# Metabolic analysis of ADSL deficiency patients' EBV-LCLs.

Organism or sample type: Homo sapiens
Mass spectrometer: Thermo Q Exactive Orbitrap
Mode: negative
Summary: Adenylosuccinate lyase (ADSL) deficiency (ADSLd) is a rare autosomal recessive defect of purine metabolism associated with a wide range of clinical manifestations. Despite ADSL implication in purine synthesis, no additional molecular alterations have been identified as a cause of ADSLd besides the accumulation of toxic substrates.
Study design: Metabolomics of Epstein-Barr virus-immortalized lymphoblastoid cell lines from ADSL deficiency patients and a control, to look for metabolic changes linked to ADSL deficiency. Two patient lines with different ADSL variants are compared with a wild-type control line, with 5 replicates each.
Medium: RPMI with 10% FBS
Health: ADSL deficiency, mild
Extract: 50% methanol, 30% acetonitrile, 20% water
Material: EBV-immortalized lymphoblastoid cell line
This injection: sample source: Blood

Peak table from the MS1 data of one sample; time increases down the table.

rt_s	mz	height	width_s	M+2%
264	147.043	8.0e4	34	-
264	155.035	6.0e4	10	-
264	315.082	5.9e4	16	-
264	160.098	5.7e4	16	-
264	172.062	5.6e4	28	-
265	129.092	7.1e5	8	-
265	76.970	2.9e5	55	-
265	168.028	2.1e5	33	-
265	165.077	1.5e5	15	-
265	192.034	1.4e5	33	-
265	202.109	6.8e4	19	-
265	177.034	5.9e4	21	-
266	146.028	6.1e4	24	-
266	239.093	5.6e4	19	-
266	230.028	5.5e4	18	-
268	158.119	6.7e4	11	-
269	74.025	2.5e5	35	-
269	119.035	1.8e5	73	-
269	167.035	1.3e5	34	-
269	264.109	6.6e4	19	-
270	115.040	4.7e5	33	-
270	320.011	3.1e5	29	-
270	219.164	1.2e5	33	-
270	146.040	1.2e5	20	-
270	160.062	9.9e4	29	-
270	151.076	4.9e4	59	-
271	231.024	2.8e5	28	-
271	167.071	6.6e4	15	-
271	283.069	6.0e4	21	-
271	290.988	5.5e4	35	-
273	184.098	5.2e4	19	-
274	102.020	2.7e5	30	-
274	149.045	9.1e4	24	-
274	208.020	8.7e4	24	-
274	269.103	7.2e4	51	-
276	75.009	2.7e5	100	-
276	130.082	9.7e4	5	-
276	94.977	5.4e4	37	-
278	116.072	2.5e5	20	-
278	168.050	1.9e5	256	-
278	178.072	1.7e5	20	-
278	130.095	8.7e4	11	-
278	158.046	4.8e4	38	-
279	304.053	3.4e5	19	-
279	114.936	1.5e5	58	-
279	130.102	7.3e4	13	-
280	76.970	3.3e5	27	-
280	283.164	1.3e5	18	-
280	262.145	9.5e4	130	-
280	244.171	5.3e4	39	-
281	131.084	6.4e4	15	-
281	386.183	5.7e4	34	-
281	382.009	5.2e4	14	-
281	241.072	5.1e4	109	-
281	267.124	4.8e4	17	-
283	170.079	1.4e5	18	-
283	111.045	8.3e4	132	-
283	342.016	5.3e4	15	-
284	267.074	3.6e5	16	-
284	214.070	1.2e5	39	-
284	130.072	8.1e4	8	-
284	185.022	5.3e4	28	-
285	219.141	6.5e4	30	-
287	203.067	6.8e5	30	-
287	130.093	9.7e4	9	-
287	224.093	4.8e4	24	-
288	172.142	1.1e5	321	-
288	227.129	6.6e4	16	-
288	219.191	5.9e4	62	-
288	183.139	4.9e4	24	-
290	129.092	7.1e5	13	-
290	125.900	2.0e5	13	-
290	205.072	5.2e4	48	-
292	140.978	1.2e5	122	-
293	78.919	2.6e5	39	-
293	137.036	1.4e5	35	-
294	157.025	1.9e5	27	-
294	322.009	1.4e5	18	-
294	113.036	1.1e5	38	-
294	117.929	7.6e4	110	-
294	155.046	6.1e4	34	-
295	85.030	4.3e5	100	-
297	121.051	3.4e5	19	-
297	80.917	3.1e5	59	-
297	188.036	9.8e4	19	-
297	83.036	7.5e4	117	-
297	272.019	4.8e4	75	-
298	102.056	6.2e5	71	-
298	264.161	7.2e4	114	-
298	150.040	6.4e4	22	-
298	201.125	5.9e4	20	-
299	115.040	4.5e5	16	-
299	195.906	1.2e5	114	-
299	232.026	5.7e4	16	-
301	228.932	5.3e5	114	-
301	235.954	2.1e5	107	-
301	206.950	1.6e5	114	-
301	377.983	9.6e4	67	-
302	312.012	1.3e5	106	-
302	166.041	6.5e4	48	-
302	118.051	5.3e4	99	-
302	234.922	5.2e4	67	-
302	207.830	4.8e4	62	-
303	129.092	7.1e5	18	-
303	87.009	3.2e5	44	-
303	283.155	4.9e4	59	-
304	73.030	4.7e5	28	-
304	80.917	3.3e5	22	-
304	125.900	2.0e5	15	-
304	135.971	6.6e4	80	-
306	163.113	4.8e4	73	-
307	76.970	3.1e5	5	-
307	219.187	1.3e5	81	-
308	116.929	6.1e5	96	-
308	232.925	4.1e5	95	-
308	154.947	3.9e5	104	-
308	174.955	1.9e5	93	-
308	128.072	9.2e4	68	-
308	172.062	4.8e4	13	-
309	105.936	4.8e5	107	-
309	95.980	4.6e5	238	-
309	144.975	4.5e5	165	-
309	125.900	2.1e5	20	-
312	400.868	1.3e5	75	-
312	259.130	7.5e4	39	-
312	219.208	6.3e4	48	-
313	203.083	4.9e5	19	-
313	76.970	3.1e5	16	-
314	334.897	2.2e5	80	-
314	214.022	8.4e4	22	-
316	156.943	8.2e4	86	-
316	94.993	5.3e4	47	-
317	109.030	6.1e4	117	-
318	173.057	5.9e4	33	-
319	222.915	4.9e4	47	-
321	225.065	4.9e4	18	-
322	73.030	4.4e5	6	-
322	173.957	3.3e5	96	-
322	206.047	2.0e5	125	-
322	180.034	2.0e5	27	-
322	310.878	5.4e4	63	-
323	233.924	6.7e4	67	-
323	154.051	5.3e4	41	-
325	115.040	4.5e5	25	-
325	125.900	2.2e5	13	-
327	268.925	8.1e4	81	-
330	73.030	4.7e5	9	-
330	174.962	5.1e4	72	-
330	440.861	4.8e4	34	-
331	162.960	5.4e5	120	-
331	294.904	2.2e5	106	-
331	219.164	1.1e5	11	-
331	283.078	1.0e5	67	-
332	78.919	2.9e5	23	-
332	94.977	7.4e4	44	-
332	310.903	6.4e4	58	-
332	242.078	5.5e4	16	-
333	125.900	1.8e5	10	-
333	94.990	5.7e4	22	-
336	313.931	1.0e5	73	-
336	116.960	6.3e4	102	-
337	95.980	4.7e5	40	-
337	188.939	2.4e5	120	-
337	219.190	5.0e4	18	-
338	194.906	6.6e5	120	-
340	78.919	4.9e5	8	-
340	105.019	2.1e5	29	-
340	272.883	1.1e5	93	-
340	134.973	7.1e4	83	-
341	102.056	5.9e5	24	-
341	116.072	3.8e5	11	-
341	220.767	1.4e5	38	-
341	332.860	7.8e4	25	-
341	226.761	7.1e4	27	-
341	371.066	5.7e4	16	-
341	170.090	5.6e4	62	-
342	272.922	6.3e4	89	-
344	243.062	4.5e5	18	-
344	224.763	2.6e5	51	-
344	312.915	1.2e5	71	-
344	219.186	1.1e5	28	-
344	302.007	9.4e4	23	-
344	330.862	7.7e4	25	-
344	244.906	7.2e4	106	-
344	269.140	5.5e4	54	-
345	222.765	3.5e5	46	-
345	146.082	1.7e5	21	-
345	125.900	1.6e5	8	-
345	300.009	1.0e5	25	-
345	290.030	8.8e4	95	-
346	80.917	6.1e5	30	-
346	219.165	1.2e5	49	-
346	202.072	5.0e4	43	-
346	251.780	4.8e4	11	-
347	78.919	6.0e5	9	-
347	142.917	3.7e5	26	-
347	140.919	3.3e5	28	-
349	169.850	6.6e5	33	-
349	76.970	3.1e5	25	-
349	252.884	2.8e5	32	-
